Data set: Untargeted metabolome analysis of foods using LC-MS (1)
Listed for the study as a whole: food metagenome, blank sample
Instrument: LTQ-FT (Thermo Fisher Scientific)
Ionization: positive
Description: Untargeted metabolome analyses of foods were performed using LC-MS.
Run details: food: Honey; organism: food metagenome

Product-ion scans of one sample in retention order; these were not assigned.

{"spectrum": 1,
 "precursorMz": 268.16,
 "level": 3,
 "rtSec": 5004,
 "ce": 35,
 "peaks": [[212.1263,999],[252.2428,69]]}

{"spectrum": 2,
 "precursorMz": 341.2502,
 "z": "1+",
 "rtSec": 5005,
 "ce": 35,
 "peaks": [[323.3687,999]]}

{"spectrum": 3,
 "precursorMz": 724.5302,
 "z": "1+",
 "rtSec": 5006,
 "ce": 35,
 "peaks": [[706.6359,999],[688.5945,183]]}

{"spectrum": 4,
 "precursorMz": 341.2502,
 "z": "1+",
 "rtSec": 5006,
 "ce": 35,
 "peaks": [[325.2335,999],[307.2170,94]]}

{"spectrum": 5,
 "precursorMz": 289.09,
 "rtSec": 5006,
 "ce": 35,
 "peaks": [[271.1140,999],[126.9512,745],[279.9798,331],[253.1187,288],[242.8663,159],[240.8125,132],[181.1866,116],[262.0225,104],[235.0432,94],[145.1002,89],[206.9916,67],[253.8940,53],[231.1673,47],[154.8971,45],[261.1761,43],[229.2915,40]]}

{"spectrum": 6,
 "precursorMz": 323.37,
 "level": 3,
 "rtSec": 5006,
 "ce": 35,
 "peaks": [[305.3792,999],[245.2901,762],[267.2902,706],[247.1822,664],[205.1458,561],[183.2327,501],[143.2813,473],[281.5176,446],[181.0841,247],[163.0637,245],[209.3989,238],[149.2722,195],[196.9308,191],[215.3307,159],[212.9126,158],[168.9623,144],[299.3281,144],[135.0902,139]]}

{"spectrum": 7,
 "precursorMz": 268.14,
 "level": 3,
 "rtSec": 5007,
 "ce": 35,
 "peaks": [[212.1157,999],[252.2285,51]]}

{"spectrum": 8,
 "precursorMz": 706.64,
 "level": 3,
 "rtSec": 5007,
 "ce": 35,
 "peaks": [[688.6449,999],[670.6202,654],[221.9163,175],[340.1216,148],[231.9209,132],[690.7169,115],[308.1555,91],[411.6527,86],[267.2325,82],[568.4520,67],[216.1766,65],[390.3513,64]]}

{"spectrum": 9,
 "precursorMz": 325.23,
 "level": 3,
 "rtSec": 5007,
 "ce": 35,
 "peaks": [[307.3430,999],[247.1733,231],[185.0551,179],[171.0341,154],[283.3229,84],[206.8787,81],[249.3538,58],[235.0112,58],[130.9220,50],[297.3997,49],[144.8439,48],[183.0592,48],[225.6279,48],[217.2676,46],[156.7502,41]]}

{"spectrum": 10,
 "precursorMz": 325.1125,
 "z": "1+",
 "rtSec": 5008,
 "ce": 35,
 "peaks": [[268.1316,999],[288.9217,573],[269.2404,532],[307.1153,246],[271.0175,171],[288.3029,162],[144.8454,60],[162.9092,48],[212.1500,46],[247.0272,43],[258.8877,42]]}

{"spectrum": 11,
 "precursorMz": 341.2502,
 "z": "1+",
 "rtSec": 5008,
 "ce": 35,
 "peaks": [[323.3061,999],[247.2367,43]]}

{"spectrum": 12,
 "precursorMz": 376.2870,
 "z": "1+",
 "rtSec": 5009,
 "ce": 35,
 "peaks": [[341.2039,999],[359.0455,417],[327.2454,171],[358.2457,164],[345.3607,87],[314.8352,68],[336.8065,62],[280.0934,51]]}

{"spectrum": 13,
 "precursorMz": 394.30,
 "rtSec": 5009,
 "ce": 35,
 "peaks": [[376.1553,999],[341.3227,745],[384.6533,443],[350.0324,222],[363.3542,205],[215.1758,174],[271.0252,159],[348.3471,155],[327.1855,145],[310.2671,134],[377.3310,125],[213.0921,121],[349.2360,117],[345.0656,91],[339.2681,86],[231.9583,82],[352.3543,81],[250.9710,81]]}

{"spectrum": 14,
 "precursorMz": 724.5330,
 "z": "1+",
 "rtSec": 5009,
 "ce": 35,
 "peaks": [[706.7119,999],[688.5089,68]]}

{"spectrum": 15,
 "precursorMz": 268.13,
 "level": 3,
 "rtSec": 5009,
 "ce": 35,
 "peaks": [[212.0921,999],[252.2169,190]]}

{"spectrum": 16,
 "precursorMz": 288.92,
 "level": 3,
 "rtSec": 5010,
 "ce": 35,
 "peaks": [[77.0480,999]]}

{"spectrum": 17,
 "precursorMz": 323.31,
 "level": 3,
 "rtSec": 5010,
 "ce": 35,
 "peaks": [[305.2052,999],[247.1591,980],[245.2055,667],[197.2014,604],[169.1095,394],[281.1680,355],[183.0676,332],[163.0989,271],[121.0449,259],[285.1802,230],[135.2141,204],[267.1684,190],[149.2068,166],[211.3008,158],[133.1563,147],[295.0646,146],[195.0959,145],[147.0335,144]]}

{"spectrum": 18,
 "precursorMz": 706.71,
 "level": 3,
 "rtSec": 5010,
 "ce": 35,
 "peaks": [[688.6407,999],[652.7681,212],[661.0598,96],[525.6229,70],[222.3057,60],[237.5991,58],[490.6661,56],[496.5642,55],[284.0221,52],[670.7529,43]]}

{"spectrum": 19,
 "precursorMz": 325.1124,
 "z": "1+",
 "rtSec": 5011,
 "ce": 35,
 "peaks": [[268.1458,999],[288.7242,628],[269.2255,537],[307.1279,204],[271.0136,203],[162.8446,60],[247.0854,49],[212.1693,46],[144.8889,46]]}

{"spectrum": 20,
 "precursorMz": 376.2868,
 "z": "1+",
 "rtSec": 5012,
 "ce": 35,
 "peaks": [[341.2028,999],[358.1862,716],[359.0751,410],[312.7290,88],[214.0103,86],[286.3201,86],[314.3602,81],[233.8789,77],[217.2499,72],[348.2741,69],[340.3238,67],[207.2050,66],[177.2263,60],[334.9792,54],[364.3369,53],[327.2662,52],[178.9169,52],[269.0681,51]]}

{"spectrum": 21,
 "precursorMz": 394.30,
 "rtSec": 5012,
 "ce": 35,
 "peaks": [[376.1706,999],[385.3240,825],[377.2566,288],[341.2470,266],[185.1437,135],[193.1857,105],[353.2794,100],[359.0437,91],[318.2698,70],[345.0954,46],[349.3543,46],[315.1394,41]]}

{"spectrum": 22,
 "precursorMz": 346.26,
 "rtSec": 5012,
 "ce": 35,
 "peaks": [[328.1379,999],[329.1479,616],[293.3455,409],[279.3113,289],[237.1593,279],[251.2967,246],[211.0568,242],[297.1912,233],[235.2010,226],[310.2280,220],[311.0134,204],[252.9601,177],[275.2702,165],[177.1174,143],[233.0567,140],[223.2758,123],[225.1187,123],[314.9823,122]]}

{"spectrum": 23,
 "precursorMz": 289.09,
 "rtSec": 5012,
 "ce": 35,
 "peaks": [[270.9349,999],[126.9755,587],[280.1636,407],[253.1551,313],[199.0991,178],[211.1270,119],[176.9835,104],[151.0517,104],[173.0982,82],[223.1744,79],[261.0043,74],[242.9544,65],[235.1783,65],[162.1524,60],[280.8460,59],[248.0832,54],[225.0497,50],[241.0088,48]]}

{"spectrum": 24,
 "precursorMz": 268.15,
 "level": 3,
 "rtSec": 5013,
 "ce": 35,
 "peaks": [[212.1478,999],[184.1784,71]]}

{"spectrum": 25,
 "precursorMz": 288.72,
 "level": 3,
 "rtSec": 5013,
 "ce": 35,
 "peaks": [[253.1129,999],[271.1923,387],[269.4084,170]]}

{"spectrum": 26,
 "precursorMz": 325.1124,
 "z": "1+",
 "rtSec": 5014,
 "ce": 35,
 "peaks": [[268.1795,999],[288.9752,810],[269.2448,794],[307.1398,373],[288.2936,229],[271.0276,196],[258.8559,149],[162.8719,121],[144.8763,90],[126.9012,57],[216.9986,44]]}

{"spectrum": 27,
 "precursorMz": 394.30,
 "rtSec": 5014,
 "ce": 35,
 "peaks": [[377.1404,999],[341.1700,588],[376.3336,352],[337.1601,310],[327.3165,284],[203.8340,239],[234.2888,192],[351.9063,179],[366.2635,150],[353.2751,137],[385.0474,106],[132.8988,94]]}

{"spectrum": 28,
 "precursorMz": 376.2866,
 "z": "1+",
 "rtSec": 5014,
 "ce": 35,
 "peaks": [[341.2341,999],[358.4159,511],[359.3023,262],[327.2013,112],[344.8493,101],[330.9272,94],[334.9575,77],[295.1897,75],[331.8673,53],[322.8771,51],[165.9595,49],[346.6893,42],[261.3268,41]]}

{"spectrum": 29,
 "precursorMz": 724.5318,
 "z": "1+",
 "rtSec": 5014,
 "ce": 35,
 "peaks": [[706.5771,999],[688.4493,182]]}

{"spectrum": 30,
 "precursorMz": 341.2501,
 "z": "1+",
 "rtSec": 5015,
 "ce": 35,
 "peaks": [[325.2361,999],[315.1879,47]]}

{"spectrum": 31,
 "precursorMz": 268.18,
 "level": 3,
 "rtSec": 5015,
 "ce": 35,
 "peaks": [[212.0908,999],[213.2786,59],[252.1438,50]]}

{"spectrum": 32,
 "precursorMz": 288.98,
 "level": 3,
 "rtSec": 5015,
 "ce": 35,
 "peaks": [[271.1797,999],[193.3066,571],[211.1129,452],[213.4903,356],[137.0464,279]]}

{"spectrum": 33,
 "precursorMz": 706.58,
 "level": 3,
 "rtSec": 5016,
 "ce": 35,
 "peaks": [[688.6846,999],[652.4420,179],[444.3865,88],[514.6630,78],[255.0463,49],[222.0712,48]]}

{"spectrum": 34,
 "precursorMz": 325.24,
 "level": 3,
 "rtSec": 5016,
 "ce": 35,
 "peaks": [[307.2178,999],[247.1596,333],[185.0057,109],[182.9434,96],[156.8318,87],[289.2485,87],[193.1888,66],[187.3241,65],[159.1006,57],[108.9779,49],[195.0155,44],[168.9408,44],[131.0873,42]]}

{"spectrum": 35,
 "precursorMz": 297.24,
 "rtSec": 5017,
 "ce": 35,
 "peaks": [[279.1634,999],[239.2081,101],[260.9395,86],[288.1763,78]]}

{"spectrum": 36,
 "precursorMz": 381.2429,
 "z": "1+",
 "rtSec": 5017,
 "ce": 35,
 "peaks": [[363.2344,999],[335.0625,70],[340.9550,53]]}

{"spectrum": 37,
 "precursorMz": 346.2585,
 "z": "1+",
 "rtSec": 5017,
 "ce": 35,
 "peaks": [[311.2563,999],[328.1702,821],[296.9951,731],[293.2634,457],[274.9927,450],[329.1185,446],[185.0175,360],[305.3064,322],[157.0086,210],[249.8521,193],[315.1488,193],[153.0028,190],[227.0532,190],[233.0345,169],[149.0470,167],[154.8526,133],[253.3191,125],[241.1732,82]]}

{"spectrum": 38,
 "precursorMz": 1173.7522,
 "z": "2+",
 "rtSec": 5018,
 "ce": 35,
 "peaks": [[1999.6877,999],[1960.0114,735],[1972.3323,603],[1993.0892,495],[1984.8990,392],[1967.9325,265],[1943.0685,200],[1969.6248,187],[1966.6696,169],[1951.7562,151],[1904.5687,103],[1877.2042,90],[1994.4260,89],[1982.6985,75],[1855.3785,69],[1937.2159,67],[1990.4425,60],[1847.7928,56]]}

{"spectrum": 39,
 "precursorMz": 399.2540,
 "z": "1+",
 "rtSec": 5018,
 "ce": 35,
 "peaks": [[381.3416,999],[311.2605,258],[297.2019,197],[313.1044,176],[255.1703,113],[338.0560,97],[363.2968,95],[299.2881,94],[285.2793,78],[156.9232,72],[178.9322,69],[269.0500,65],[321.3541,64],[277.0795,62],[241.1366,58],[325.3142,54],[146.8112,54],[287.3234,52]]}

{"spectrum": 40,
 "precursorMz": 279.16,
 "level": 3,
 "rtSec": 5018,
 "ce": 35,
 "peaks": [[261.2591,999],[221.1136,371],[243.3528,246],[147.1308,236],[164.9234,174],[223.2769,129],[161.1189,113],[187.1067,110],[174.9319,95],[249.3316,91],[203.1519,91],[195.1089,89],[255.1439,87],[117.2049,85],[205.1067,78],[169.0803,66],[95.1387,66],[166.0697,61]]}

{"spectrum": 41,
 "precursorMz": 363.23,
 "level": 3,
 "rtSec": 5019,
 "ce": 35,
 "peaks": [[233.2756,999],[345.3286,924],[317.2853,551],[264.7722,499],[239.0632,477],[178.1014,337],[254.8432,312],[273.3498,281],[226.8972,174]]}

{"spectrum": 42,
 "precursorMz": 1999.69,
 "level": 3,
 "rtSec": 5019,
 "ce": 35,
 "peaks": [[1993.3074,999],[1961.3572,878],[1946.2041,478],[1974.2737,402],[1924.0149,386],[1904.7129,373],[1880.5913,340],[1980.1108,335],[1971.8313,328],[1965.4495,318],[1903.5762,296],[1955.0940,280],[1990.8708,273],[1924.7278,263],[1991.6416,260],[1948.3279,253],[1913.0664,252],[1900.8411,231]]}

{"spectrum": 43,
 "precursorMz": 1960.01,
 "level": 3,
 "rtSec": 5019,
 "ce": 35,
 "peaks": [[1921.8997,999],[1949.9290,450],[1910.8770,431],[1929.6335,394],[1860.5933,339],[1923.1128,334],[1908.2102,299],[1907.5315,222],[1926.8909,183],[1916.7627,129],[1874.9578,115],[1955.7180,110],[1802.9502,103],[1882.4163,76],[1871.1365,76],[1914.9143,76],[1889.9236,64],[1841.7205,60]]}

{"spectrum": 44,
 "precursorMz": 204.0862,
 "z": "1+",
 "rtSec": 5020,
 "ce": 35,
 "peaks": [[167.9506,999],[113.8937,765],[186.0015,361],[138.0055,325],[126.0183,235],[155.9303,221],[143.9129,151],[95.8932,149],[149.9574,74],[126.8928,49]]}

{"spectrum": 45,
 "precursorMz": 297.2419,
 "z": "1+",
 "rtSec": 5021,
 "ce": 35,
 "peaks": [[279.1589,999],[239.1107,138],[211.1590,72],[197.0525,69],[225.1663,65],[261.0758,61],[219.2162,56],[243.0777,52],[182.9567,49]]}

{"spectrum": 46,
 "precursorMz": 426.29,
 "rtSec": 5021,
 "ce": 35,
 "peaks": [[408.2354,999],[409.1881,117],[339.2630,112],[395.2541,108],[281.1544,99],[377.2186,96],[390.3520,89],[326.1422,82],[327.3076,75],[357.8642,73],[385.2795,72],[331.9418,71],[366.1498,70],[299.7644,65],[336.3889,60],[240.1499,59],[288.1019,56],[367.9416,52]]}

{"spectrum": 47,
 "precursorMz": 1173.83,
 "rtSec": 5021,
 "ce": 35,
 "peaks": [[701.5676,999],[441.2343,933],[859.3964,867],[919.3679,701],[731.5891,523],[702.8964,510],[1136.9871,487]]}

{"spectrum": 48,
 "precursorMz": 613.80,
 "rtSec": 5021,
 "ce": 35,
 "peaks": [[595.3231,999],[596.1993,760],[605.9437,747],[442.6881,692],[435.2274,534],[565.6463,491],[577.6800,379],[422.9832,360],[240.9103,306],[358.1321,274],[531.1096,208],[186.0678,177],[590.0988,146],[549.4069,135],[263.9591,116],[402.8925,104],[282.2256,104],[417.5042,102]]}

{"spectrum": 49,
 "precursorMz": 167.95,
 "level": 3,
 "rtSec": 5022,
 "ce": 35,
 "peaks": [[109.9123,999],[149.9886,786],[126.0209,498],[137.8870,232],[121.9005,224],[126.8626,152]]}

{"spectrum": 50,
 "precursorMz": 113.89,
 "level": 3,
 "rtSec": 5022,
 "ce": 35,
 "peaks": [[95.8945,999]]}

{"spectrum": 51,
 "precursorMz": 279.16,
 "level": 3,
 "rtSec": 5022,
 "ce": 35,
 "peaks": [[261.2385,999],[221.1609,471],[251.5273,180],[243.2226,163],[164.6644,150],[149.0208,143],[161.0401,140],[129.9552,140],[140.9951,119],[169.0323,86],[118.9776,85],[147.1425,84],[122.8448,81],[233.2262,77],[135.1239,73],[183.0793,73],[94.9538,71],[205.0274,71]]}

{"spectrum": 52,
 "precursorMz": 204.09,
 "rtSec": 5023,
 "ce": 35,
 "peaks": [[167.8979,999],[113.9589,716],[138.0026,353],[186.0893,249],[126.0386,196],[95.9517,186],[143.9482,175],[155.9493,163],[149.9545,97]]}

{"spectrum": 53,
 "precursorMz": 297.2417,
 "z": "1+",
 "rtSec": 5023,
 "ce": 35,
 "peaks": [[279.2604,999],[239.1194,165],[261.2856,102],[287.9287,83],[219.2448,62],[197.0572,53]]}

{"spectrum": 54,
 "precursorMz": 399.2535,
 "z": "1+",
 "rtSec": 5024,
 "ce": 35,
 "peaks": [[381.2505,999],[269.1974,290],[311.1829,278],[325.1615,217],[309.3781,212],[285.1855,199],[313.2078,197],[255.1817,193],[283.1920,173],[353.3178,142],[277.2227,138],[299.0311,127],[213.2477,116],[240.9207,112],[271.3122,94],[341.1058,84],[337.2746,79],[382.2021,78]]}

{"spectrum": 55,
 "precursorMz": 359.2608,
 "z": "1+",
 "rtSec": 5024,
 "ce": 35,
 "peaks": [[341.2354,999],[251.2108,274],[315.1727,137],[265.2665,84],[323.2852,81],[342.1200,45]]}

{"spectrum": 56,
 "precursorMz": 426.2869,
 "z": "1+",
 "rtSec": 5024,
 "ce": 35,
 "peaks": [[408.2136,999],[329.3507,158],[391.4306,153],[281.3305,110],[264.2255,101],[186.9389,93],[363.2925,91],[327.7436,84],[254.0688,81],[336.3170,74],[395.4781,63],[232.9514,62],[298.0070,61],[370.1309,60],[347.0177,47],[334.1621,43],[405.4538,42]]}

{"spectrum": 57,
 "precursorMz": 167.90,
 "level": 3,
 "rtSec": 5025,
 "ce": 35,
 "peaks": [[150.0163,999],[110.0312,975],[125.9228,948],[137.8885,390],[121.8840,326],[127.0430,108],[98.5674,96],[140.1215,73],[123.6163,66]]}

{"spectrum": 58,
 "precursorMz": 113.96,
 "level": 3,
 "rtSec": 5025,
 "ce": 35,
 "peaks": [[95.9346,999]]}

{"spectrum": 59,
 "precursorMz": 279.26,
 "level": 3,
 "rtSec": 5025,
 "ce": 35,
 "peaks": [[261.2332,999],[221.2635,415],[237.3597,409],[155.0620,357],[243.1792,354],[97.0873,288],[235.3836,220],[233.2068,202],[219.1851,198],[121.0526,190],[169.0042,170],[137.0297,156],[108.9507,146],[133.0410,144],[134.7192,127],[147.1913,119],[265.1610,99],[214.8268,93]]}

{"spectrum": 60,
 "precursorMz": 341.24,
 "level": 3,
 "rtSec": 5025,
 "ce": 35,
 "peaks": [[323.4589,999],[187.0007,337],[251.3542,286],[250.5427,216],[247.2507,179],[321.4127,148],[313.3258,111],[233.3604,103],[158.9929,98],[326.3561,83],[235.4016,79],[295.2384,77],[111.0285,75],[151.1331,64],[119.0117,62],[164.9688,59],[169.1489,54],[184.7942,51]]}
